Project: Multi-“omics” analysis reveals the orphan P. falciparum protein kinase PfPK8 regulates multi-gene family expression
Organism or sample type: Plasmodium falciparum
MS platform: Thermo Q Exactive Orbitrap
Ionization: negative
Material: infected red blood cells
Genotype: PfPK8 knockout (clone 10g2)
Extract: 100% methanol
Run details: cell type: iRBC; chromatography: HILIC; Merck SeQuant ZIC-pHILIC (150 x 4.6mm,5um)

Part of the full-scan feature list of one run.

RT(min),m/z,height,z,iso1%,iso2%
7.82,380.257,1.3e5,-,-,-
7.82,417.199,1.2e5,-,-,-
7.82,688.332,9.6e4,-,-,-
7.82,525.333,7.8e4,-,-,-
7.84,454.317,3.9e5,-,-,-
7.84,563.312,1.6e5,-,-,-
7.84,381.124,8.3e4,-,-,-
7.84,120.067,7.4e4,-,-,-
7.85,715.471,3.1e5,1,25,-
7.85,1004.338,6.2e4,-,-,-
7.85,1132.773,5.3e4,-,-,-
7.87,673.482,9.7e4,-,-,-
7.88,356.219,5.7e4,-,-,-
7.88,119.050,5.5e4,-,-,-
7.91,426.286,1.3e5,1,32,-
7.91,794.555,7.8e4,-,-,-
7.93,297.066,1.9e5,1,13,-
7.95,135.031,6.2e4,-,-,-
7.95,257.239,5.5e4,-,-,-
7.96,536.237,6.3e4,-,-,-
7.98,742.544,1.9e5,1,49,-
7.98,112.977,1.5e5,-,-,-
7.98,849.606,1.0e5,-,-,-
7.99,789.549,1.3e5,1,38,-
7.99,846.585,8.4e4,1,49,-
7.99,746.563,7.4e4,1,33,-
8.05,112.993,1.3e5,-,-,-
8.05,112.979,1.1e5,-,-,-
8.05,766.537,5.9e4,-,-,-
8.05,702.513,5.2e4,-,-,-
8.06,277.119,8.8e4,-,-,-
8.06,730.539,7.5e4,-,-,-
8.06,312.266,6.4e4,-,-,-
8.08,718.533,5.8e4,-,-,-
8.08,699.491,5.6e4,-,-,-
8.08,761.462,5.5e4,-,-,-
8.09,267.146,2.9e5,1,16,-
8.09,112.996,9.5e4,-,-,-
8.09,330.107,5.7e4,-,-,-
8.11,195.033,1.4e5,-,-,-
